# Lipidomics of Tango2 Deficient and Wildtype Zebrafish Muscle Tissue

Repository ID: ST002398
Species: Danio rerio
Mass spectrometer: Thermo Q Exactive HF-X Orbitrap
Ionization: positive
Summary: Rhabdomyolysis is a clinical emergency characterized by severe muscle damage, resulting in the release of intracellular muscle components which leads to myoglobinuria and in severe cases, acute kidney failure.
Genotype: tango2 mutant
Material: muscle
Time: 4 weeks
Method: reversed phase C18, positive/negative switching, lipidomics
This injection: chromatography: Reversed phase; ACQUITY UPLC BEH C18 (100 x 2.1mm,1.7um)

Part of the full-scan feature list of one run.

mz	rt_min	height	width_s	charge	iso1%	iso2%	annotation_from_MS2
202.180	1.14	1.1e7	5	-	-	-
239.106	1.14	9.5e6	7	-	-	-
417.337	1.16	3.8e7	7	1	32	-	C27H45O3+
399.326	1.16	2.8e7	8	1	30	-	C27H43O2+
475.340	1.16	1.3e7	7	1	31	-
316.212	1.16	1.2e7	10	1	18	-
550.342	1.16	1.1e7	7	1	28	-
493.205	1.20	1.2e7	12	1	24	13
361.126	1.20	1.1e7	11	1	14	-
431.168	1.20	1.0e7	12	1	16	-
599.391	1.20	1.0e7	12	1	33	-
419.168	1.23	1.8e7	14	1	22	7
345.131	1.23	1.7e7	12	1	17	-
475.195	1.23	1.3e7	12	1	24	-
533.237	1.23	9.7e6	14	1	26	-
459.200	1.27	1.2e7	14	1	21	-
403.173	1.27	1.0e7	14	1	19	-
401.158	1.30	1.1e7	14	1	17	-
425.136	1.37	1.5e8	11	1	23	6
486.285	1.37	1.5e7	13	1	33	-
387.180	1.44	1.9e8	13	1	25	4
409.162	1.44	2.2e7	14	1	25	-
404.207	1.44	1.8e7	13	1	24	-	C22H30NO6+
376.260	1.48	1.3e7	13	1	23	-
387.193	1.68	3.4e7	16	1	22	3
331.131	1.68	1.3e7	16	1	18	-
272.259	1.73	1.1e7	14	1	16	-
304.300	1.80	1.4e7	23	1	22	2	C21H38N [M]+
298.347	1.99	2.1e7	26	1	21	3
542.325	2.01	1.2e7	17	1	31	6	LPC 20:5, C28H48NO7P [M+H]+
518.325	2.09	2.3e7	17	1	29	6	LPC 18:3, C26H48NO7P [M+H]+
568.340	2.30	3.9e7	17	1	34	7	LPC 22:6, C30H50NO7P [M+H]+
332.331	2.40	1.6e7	24	1	25	4	C23H42N [M]+
520.340	2.54	2.6e7	19	1	31	5	LPC 18:2, C26H50NO7P [M+H]+
326.378	2.64	2.3e7	14	1	24	3
284.331	2.88	2.9e7	21	1	22	2	C19H42N+
279.280	2.88	1.9e7	20	1	18	2
558.343	3.11	9.9e6	24	1	41	-
485.290	3.13	1.4e8	22	1	32	6	C29H41O6+
523.246	3.13	3.7e7	24	1	32	8
502.316	3.13	2.6e7	24	1	37	7
507.272	3.16	5.2e7	22	1	31	6
522.356	3.34	2.0e7	27	1	32	7	LPC 18:1, C26H52NO7P [M+H]+
336.326	3.34	9.6e6	26	1	24	-
496.340	3.38	3.2e7	20	1	27	7	LPC 16:0, C24H50NO7P [M+H]+
352.321	3.38	2.1e7	22	1	26	3	C22H42NO2+
374.303	3.38	1.4e7	20	1	22	-
358.329	3.38	1.1e7	20	1	28	-
335.294	3.41	1.3e7	23	1	29	4	C22H39O2+
654.332	3.45	1.2e8	25	1	40	8
1290.631	3.45	7.8e7	10	1	73	28
697.362	3.45	3.4e7	25	1	45	9
525.180	3.45	2.5e7	25	1	31	6
393.086	3.45	2.1e7	15	1	15	-
710.358	3.45	1.6e7	23	1	40	9
637.305	3.47	1.8e9	25	1	37	8
581.243	3.47	2.5e8	25	1	34	6
1273.605	3.47	6.7e7	11	1	77	30
659.287	3.47	5.6e7	15	1	38	8
1295.587	3.47	4.0e7	11	1	83	35
1279.613	3.47	2.7e7	10	1	71	26
675.261	3.47	2.6e7	15	1	37	14
700.314	3.47	1.3e7	23	1	38	6
511.389	3.50	1.0e7	18	1	25	6
346.333	3.50	1.0e7	21	1	25	-
529.400	3.52	6.2e8	18	1	28	5
528.393	3.52	3.9e7	18	-	-	-
551.382	3.52	1.5e7	15	1	34	-
362.327	3.61	1.2e7	450	-	-	-	C20H44NO4+
487.353	3.68	3.6e7	18	1	27	4
621.311	4.02	4.6e7	22	1	38	8
307.311	4.07	2.0e7	19	1	22	4
440.410	4.46	2.7e7	12	1	30	5	C27H54NO3+
524.372	4.72	1.2e7	18	1	33	5	LPC 18:0, C26H54NO7P [M+H]+
780.318	4.74	6.7e7	20	1	52	16
1148.611	4.74	2.1e7	12	1	82	37
228.196	4.83	4.4e7	16	1	14	1	C13H26NO2+
771.646	4.83	1.9e7	15	1	50	16
210.185	4.83	1.2e7	18	1	16	-	C13H24NO+
250.199	4.83	1.1e7	18	1	15	-
226.180	4.83	1.1e7	18	1	14	-
637.306	4.92	2.0e7	18	1	38	9
234.204	5.16	3.0e7	18	1	14	-
771.647	5.16	2.9e7	15	1	49	14
244.191	5.16	1.3e7	17	1	14	-	C13H26NO3+
777.655	5.16	1.1e7	17	1	49	15
340.394	5.42	1.8e7	16	1	25	3
992.438	5.91	2.0e7	9	1	69	26
468.442	6.00	2.2e7	10	1	32	6
701.619	6.03	9.7e6	231	1	49	-
722.348	6.27	4.0e7	13	1	51	14
336.326	6.32	2.1e7	11	1	25	3	C22H41NO [M+H]+
319.300	6.32	1.0e7	11	1	25	-	C22H39O+
565.404	6.58	3.8e7	13	1	44	10	C40H53O2+
1034.412	6.60	7.1e7	14	1	70	25
540.426	6.65	1.0e8	11	1	35	7	C31H58NO6+
368.425	6.72	1.5e8	11	1	28	3
823.605	7.32	1.3e7	10	1	59	15
681.684	7.39	6.4e7	10	1	51	13
360.324	7.39	5.1e7	8	1	24	-
338.342	7.42	1.6e9	11	1	24	3
344.350	7.42	4.9e8	11	1	23	3
675.676	7.42	4.0e8	11	1	49	12	C44H87N2O2+
321.315	7.42	1.3e8	11	1	25	3	C22H41O+
303.305	7.42	4.4e7	11	1	25	4	C22H39+
343.349	7.42	3.9e7	11	-	-	-
776.523	7.42	2.2e7	11	1	47	14	C44H74NO8P [M+H]+
282.279	7.42	1.6e7	11	1	23	-
268.264	7.42	1.5e7	11	1	17	-	C17H34NO+
240.232	7.42	1.3e7	14	1	15	-
296.295	7.42	1.3e7	11	1	21	-	C19H38NO+
254.248	7.42	1.1e7	11	1	16	-
312.326	7.42	1.1e7	11	1	22	-
976.443	7.46	5.9e7	11	1	69	27
625.410	7.49	9.6e6	10	1	46	10
1288.507	7.51	5.0e7	16	1	87	43
826.539	7.60	1.5e7	12	1	52	16	C48H77NO8P+
802.539	7.82	3.6e7	11	1	53	16
778.539	7.99	1.2e8	10	1	48	13	C44H76NO8P [M+H]+
852.555	8.01	1.3e8	8	1	54	17
665.433	8.01	1.5e7	10	1	47	10
681.428	8.06	3.7e7	10	1	45	11
568.458	8.15	8.9e7	10	1	36	7	C33H62NO6+
649.402	8.20	1.9e7	11	1	49	12
828.554	8.22	1.5e8	10	1	52	15	PC 40:9, C48H78NO8P [M+H]+
1542.601	8.22	2.6e7	19	1	110	62
695.444	8.25	5.7e7	11	1	48	12
804.554	8.25	1.6e7	10	1	50	-	PC 38:7, C46H78NO8P [M+H]+
810.507	8.25	1.3e7	8	1	59	17
752.523	8.27	1.2e7	10	1	39	13	C42H75NO8P+
1230.537	8.29	3.6e7	18	1	90	40
679.449	8.38	7.1e7	10	1	42	10
880.513	8.38	1.2e7	43	1	60	-
894.601	8.38	1.1e7	8	1	51	15
878.570	8.40	7.8e8	8	1	58	18
900.552	8.40	2.6e7	7	1	57	16
661.438	8.40	1.9e7	10	1	50	13
728.523	8.40	1.1e7	10	1	45	11	C40H75NO8P+
884.578	8.40	9.9e6	7	1	57	14
854.570	8.47	4.4e7	10	-	-	-	C50H81NO8P+
858.565	8.50	1.2e7	8	1	59	-
754.538	8.52	3.3e7	12	1	48	13
804.554	8.54	2.3e8	10	1	51	14	C46H78NO8P [M+H]+
647.423	8.57	1.2e8	8	1	45	11
790.538	8.59	1.0e7	8	1	52	-	C45H77NO8P+
366.373	8.61	4.7e7	8	1	26	3
836.523	8.63	3.1e8	8	1	55	16
695.503	8.63	1.3e8	10	1	51	14
858.505	8.63	2.4e7	8	1	50	14
1672.040	8.63	1.7e7	7	1	108	65
851.636	8.63	1.0e7	10	1	55	14
340.357	8.66	1.4e8	8	1	24	3
778.539	8.66	6.4e7	10	1	50	-	C44H76NO8P [M+H]+
762.543	8.66	1.1e7	10	1	58	17	PC O-36:7, C44H76NO7P [M+H]+
854.570	8.68	1.5e8	10	1	55	17	C50H81NO8P+
780.554	8.70	2.6e8	8	1	47	13	PC 36:5, C44H78NO8P [M+H]+
880.585	8.70	6.2e7	8	1	57	16	PC 44:11, C52H82NO8P [M+H]+
872.581	8.75	1.7e7	8	1	55	17
766.539	8.80	1.6e7	10	1	45	-
816.554	8.80	1.3e7	15	1	52	-	C45H80NNaO8P+
531.408	8.84	1.2e7	11	1	34	7
678.507	8.86	1.2e7	8	1	42	8	PC 28:0, C36H72NO8P [M+H]+
830.570	8.91	1.0e9	10	1	54	16
675.544	8.91	6.4e7	8	1	41	10	SM 32:1;O2, C37H75N2O6P [M+H]+
852.552	8.91	4.0e7	8	1	54	-
1484.632	8.91	2.3e7	18	1	110	57
812.523	8.91	1.9e7	8	1	49	16
836.578	8.91	1.4e7	8	1	52	19
754.538	8.93	1.2e8	8	1	47	13
807.573	8.93	2.6e7	10	-	-	-
838.538	8.96	2.1e7	8	1	52	20
704.523	8.96	1.3e7	12	1	37	12	C38H74NO8P [M+H]+
697.520	8.96	1.3e7	9	1	59	16
810.564	8.96	1.1e7	8	1	49	-
906.601	9.00	5.0e7	8	1	60	20	PC 46:12, C54H84NO8P [M+H]+
776.559	9.00	1.4e7	9	1	54	12	C45H78NO7P [M+H]+
820.585	9.02	4.5e7	8	1	53	16	C47H83NO8P+
880.586	9.05	3.2e8	8	1	57	18
902.568	9.05	1.1e7	8	1	56	18
667.614	9.07	4.5e7	14	1	49	-
742.539	9.07	1.7e7	16	1	44	12	C41H76NO8P [M+H]+
647.645	9.07	1.3e7	14	-	-	-	C42H83N2O2+
856.586	9.11	6.3e7	10	1	52	16	C50H83NO8P+
685.625	9.11	2.6e7	14	-	-	-
665.656	9.11	1.2e7	14	1	47	11
730.539	9.14	7.2e7	10	1	44	12	C40H77NO8P+
788.523	9.14	5.0e7	8	1	50	15	C45H75NO8P+
792.554	9.16	1.1e8	8	1	48	15	C45H79NO8P+
647.504	9.16	2.9e7	8	1	46	-
832.585	9.21	6.5e7	8	1	47	15	PC 40:7, C48H82NO8P [M+H]+
824.580	9.21	1.5e7	8	1	47	18	C46H83NO9P+
874.596	9.23	6.2e7	8	1	58	19
796.585	9.23	1.2e7	11	1	50	11	C45H83NO8P+
864.554	9.23	9.7e6	8	1	55	16
764.559	9.25	5.1e7	8	1	46	13	PC O-36:6, C44H78NO7P [M+H]+
768.554	9.25	2.6e7	11	1	53	17
625.519	9.25	1.7e7	8	1	39	10
780.554	9.27	1.2e9	7	1	48	-	C44H78NO8P [M+H]+
838.538	9.27	6.6e7	8	1	56	20
818.569	9.27	5.6e7	13	1	53	-	C47H81NO8P+
802.536	9.27	4.8e7	8	1	50	-	C44H78NO8P [M+Na]+
697.519	9.27	3.0e7	8	1	54	16
786.562	9.27	1.6e7	8	1	52	-
806.569	9.29	4.7e8	11	1	52	15	C46H81NO8P+
828.552	9.29	1.9e7	9	1	50	-
686.627	9.29	1.4e7	17	1	33	-
713.559	9.29	1.3e7	8	1	45	-
886.595	9.32	3.4e7	8	1	58	18
857.588	9.32	1.8e7	8	-	-	-
814.538	9.34	1.0e7	9	1	52	-	C47H77NO8P+
882.601	9.36	4.6e7	9	1	51	18	C52H84NO8P [M+H]+
692.522	9.36	2.2e7	8	1	38	10	C37H75NO8P+
788.577	9.36	1.7e7	9	1	47	-
782.569	9.38	1.1e9	11	1	48	13
804.552	9.38	4.8e7	11	1	53	-
850.596	9.38	1.8e7	8	1	56	20
820.525	9.38	1.0e7	9	1	52	19
756.554	9.41	6.4e8	9	1	47	13
721.586	9.41	3.7e7	8	1	45	13
778.536	9.41	2.7e7	8	1	48	-	C42H78NO8P [M+Na]+
816.590	9.41	1.2e7	7	1	55	-	PC O-40:8, C48H82NO7P [M+H]+
762.562	9.41	1.0e7	8	1	47	-
689.559	9.43	1.4e7	8	1	46	10
858.601	9.45	2.0e7	8	1	62	15	PC 42:8, C50H84NO8P [M+H]+
908.617	9.47	3.3e7	8	1	58	21
625.519	9.50	2.8e7	8	1	43	10
738.507	9.50	1.4e7	8	1	45	-
597.488	9.50	1.1e7	8	1	37	-	C39H65O4+
764.523	9.52	1.6e7	12	1	48	-	C43H75NO8P+
613.483	9.54	1.2e7	7	1	38	-
922.594	9.54	1.2e7	7	1	53	-
900.611	9.56	3.5e8	8	1	57	17
822.601	9.56	9.4e7	8	1	51	15	C47H85NO8P+
586.438	9.56	9.6e6	7	1	34	-
744.554	9.59	7.9e7	11	1	45	16	C41H79NO8P+
844.526	9.59	3.2e7	11	1	60	29	C46H80KNO8P+
1706.175	9.59	1.4e7	5	1	96	49
1562.118	9.59	1.3e7	8	1	116	48
840.554	9.59	1.2e7	7	1	56	16
848.613	9.59	1.0e7	9	1	60	-
806.570	9.61	5.3e9	9	1	51	15	PC 38:6, C46H80NO8P [M+H]+
1612.133	9.61	2.5e8	7	1	101	55
828.552	9.61	1.3e8	11	1	52	-
1588.132	9.61	1.5e7	8	1	80	49
1618.145	9.61	1.3e7	5	1	82	41
1636.131	9.61	1.1e7	7	1	78	-
1634.113	9.61	1.0e7	7	1	63	-
1550.120	9.61	1.0e7	8	1	88	59
1638.149	9.63	1.3e8	7	1	99	57
790.575	9.63	4.7e7	8	1	55	-	PC O-38:7, C46H80NO7P [M+H]+
1664.164	9.63	2.1e7	8	1	95	68
769.477	9.63	1.2e7	11	1	39	-
870.541	9.63	1.2e7	11	1	60	22	C48H82KNO8P+
719.571	9.63	1.1e7	8	1	41	-
847.602	9.63	9.8e6	8	-	-	-
832.585	9.65	1.9e9	11	1	55	16	PC 40:7, C48H82NO8P [M+H]+
854.567	9.65	4.6e7	12	1	56	-	C48H82NO8P [M+Na]+
812.578	9.65	4.6e7	12	1	55	17
786.564	9.65	1.2e7	8	1	53	-
852.557	9.65	9.9e6	9	1	44	-
882.601	9.67	8.0e7	7	1	60	23	PC 44:10, C52H84NO8P [M+H]+
778.575	9.67	2.9e7	9	1	51	-
740.522	9.67	1.9e7	11	1	44	-
934.632	9.67	1.9e7	7	1	58	23
599.504	9.67	1.5e7	11	1	41	-
765.562	9.67	1.3e7	5	-	-	-
640.587	9.67	1.0e7	8	1	50	-
866.570	9.70	1.1e7	7	1	64	-
570.547	9.72	5.7e8	7	1	40	9
770.570	9.72	1.4e8	9	1	47	13	C43H80NO8P [M+H]+
794.570	9.72	1.3e8	8	1	50	-	C45H80NO8P [M+H]+
858.602	9.72	1.3e8	8	1	57	16	PC 42:8, C50H84NO8P [M+H]+
735.602	9.72	2.2e7	5	1	49	11
748.569	9.72	1.2e7	7	1	33	12
838.595	9.74	3.6e7	9	1	58	17
569.541	9.74	3.5e7	7	-	-	-
759.589	9.74	2.4e7	7	1	47	11
368.389	9.74	1.7e7	7	1	24	-	C24H50NO+
742.561	9.74	1.5e7	7	1	45	-
1484.116	9.74	1.4e7	5	1	76	44
718.538	9.79	7.7e7	9	1	43	11
766.575	9.81	1.0e8	8	1	46	14	PC O-36:5, C44H80NO7P [M+H]+
706.538	9.83	6.5e8	7	1	43	11
764.523	9.83	3.0e8	7	1	50	13
623.504	9.83	1.9e8	7	1	46	11
649.519	9.83	7.2e7	9	1	45	-
876.612	9.83	6.5e7	7	1	54	15
651.535	9.83	4.7e7	8	1	51	11
786.505	9.83	2.4e7	7	1	42	13
1528.038	9.83	2.2e7	5	1	99	53
728.521	9.83	2.2e7	7	1	47	-
902.627	9.83	1.8e7	7	1	50	21
798.601	9.83	1.6e7	7	1	46	-
1554.052	9.83	1.5e7	7	1	107	64
812.521	9.83	9.6e6	11	1	43	-
790.538	9.85	1.2e8	9	1	52	14	C45H77NO8P+
800.579	9.85	2.0e7	8	1	44	14
666.601	9.85	1.3e7	23	-	-	-
782.570	9.88	9.9e8	8	1	48	-
732.554	9.88	6.8e8	9	1	46	11
808.585	9.88	5.6e8	8	1	50	13
835.604	9.88	5.3e7	11	-	-	-
804.552	9.88	3.6e7	8	1	50	-
826.595	9.88	2.7e7	9	1	50	12
754.536	9.88	2.5e7	11	1	42	-
830.568	9.88	2.2e7	9	1	44	-
384.326	9.88	1.4e7	16	1	26	-
965.865	9.88	1.3e7	16	-	-	-
1514.116	9.88	1.2e7	7	1	104	-
703.575	9.90	5.6e8	7	1	42	11
820.585	9.90	4.6e8	8	1	52	15
842.567	9.90	1.8e7	16	1	55	20	C47H82NO8P [M+Na]+
888.611	9.90	1.2e7	8	1	59	17
725.557	9.92	3.8e7	7	1	44	-
709.583	9.92	1.6e7	8	1	46	-
1441.216	9.92	1.5e7	7	1	93	-
848.614	9.92	1.1e7	12	1	55	-
722.512	9.92	1.1e7	7	1	43	-
1470.195	9.92	9.9e6	7	1	88	37
738.647	9.94	1.1e9	8	1	45	11
760.629	9.94	8.1e7	7	1	45	11
737.641	9.94	4.9e7	7	-	-	-
1476.289	9.94	1.7e7	5	1	74	45
603.535	9.94	1.6e7	8	1	41	-	C39H72O5 [M+H-H2O]+
816.553	9.94	9.8e6	8	1	64	-
744.655	9.97	3.8e7	7	1	40	11
776.604	9.97	1.7e7	7	1	38	11
701.555	9.97	1.2e7	7	1	35	-
720.636	9.97	1.1e7	7	1	47	-
852.612	9.99	1.9e8	7	1	57	16
983.875	9.99	1.1e8	16	1	74	25
790.575	9.99	4.8e7	7	1	54	-	PC O-38:7, C46H80NO7P [M+H]+
963.906	9.99	3.2e7	15	1	69	27
665.598	9.99	2.6e7	23	-	-	-
1496.211	9.99	2.1e7	7	1	93	43
1041.930	9.99	1.3e7	13	1	80	33
874.595	9.99	9.5e6	7	1	48	-
846.601	10.01	3.8e7	8	1	49	-
522.598	10.01	3.0e7	7	1	37	6
1490.119	10.01	1.1e7	9	1	114	44
758.570	10.03	4.1e9	8	1	46	13	PC 34:2, C42H80NO8P [M+H]+
1516.133	10.03	1.5e8	7	1	95	48
780.552	10.03	1.4e8	8	1	44	-	C42H80NNaO8P+
764.578	10.03	3.8e7	8	1	43	-
796.525	10.03	3.2e7	8	1	48	18
1578.150	10.03	2.0e7	5	1	107	50
721.479	10.03	9.8e6	8	1	51	-
1542.148	10.05	1.1e8	5	1	95	46
910.631	10.05	1.1e7	8	1	53	-
784.585	10.08	1.8e9	8	1	50	13
627.535	10.08	1.1e8	8	1	41	9
1568.163	10.08	2.5e7	7	1	91	46
822.541	10.08	1.4e7	8	1	48	17
790.593	10.08	1.4e7	5	1	53	-
909.548	10.08	1.1e7	7	1	50	-
887.565	10.08	1.1e7	8	1	55	-
740.523	10.10	2.9e7	8	1	50	-	C41H75NO8P+
599.504	10.10	1.8e7	8	1	47	-
1592.165	10.10	9.6e6	13	1	113	41
792.590	10.12	5.1e8	7	1	50	14	PC O-38:6, C46H82NO7P [M+H]+
818.606	10.12	6.6e7	8	1	54	-	PC O-40:7, C48H84NO7P [M+H]+
748.584	10.12	3.7e7	7	1	43	13
766.538	10.12	2.5e7	7	1	46	-
625.519	10.12	1.7e7	9	1	52	-	C41H69O4+
861.620	10.12	1.2e7	8	-	-	-
780.591	10.12	1.2e7	8	1	45	-
902.627	10.14	1.3e8	7	1	54	17
797.589	10.14	3.0e7	8	1	46	14
824.616	10.14	2.5e7	7	1	61	10	C47H87NO8P+
682.562	10.14	1.9e7	7	1	38	-
577.519	10.14	1.5e7	8	1	47	-	C37H69O4+
723.560	10.14	1.4e7	12	1	22	-
808.586	10.19	1.7e9	9	1	51	18
830.568	10.19	6.9e7	8	1	47	-
814.595	10.19	2.6e7	6	1	43	16
1616.166	10.19	1.7e7	6	1	86	75
846.542	10.19	1.4e7	9	1	57	20
834.601	10.21	4.3e8	9	1	53	17	C48H85NO8P+
856.583	10.21	1.8e7	9	1	52	-
718.595	10.21	1.0e7	8	1	25	-
741.591	10.23	9.5e7	7	1	44	13
748.528	10.23	8.0e7	7	1	49	-
1561.194	10.23	2.6e7	7	1	95	52
603.535	10.23	1.5e7	9	-	-	-
607.509	10.23	1.0e7	7	1	48	-
720.554	10.25	3.5e8	7	1	44	10	C39H79NO8P+
705.591	10.25	7.8e7	8	1	42	11	SM 34:0;O2, C39H81N2O6P [M+H]+
778.539	10.25	4.9e7	7	1	51	-	C44H77NO8P+
774.544	10.25	3.0e7	8	1	49	-	C45H77NO7P+
575.504	10.25	1.7e7	8	1	46	-
766.575	10.25	1.7e7	8	1	55	-
753.614	10.27	2.5e9	8	1	46	12
752.608	10.27	1.5e8	8	-	-	-
775.595	10.27	8.1e7	8	1	43	11
1506.222	10.27	5.4e7	5	1	85	36
742.538	10.27	3.4e7	8	1	47	-	C39H78NNaO8P+
637.519	10.27	2.9e7	7	1	48	13
716.523	10.27	2.7e7	8	1	46	-	C39H75NO8P+
759.621	10.27	2.6e7	8	1	47	13
1473.162	10.27	1.7e7	7	1	91	41
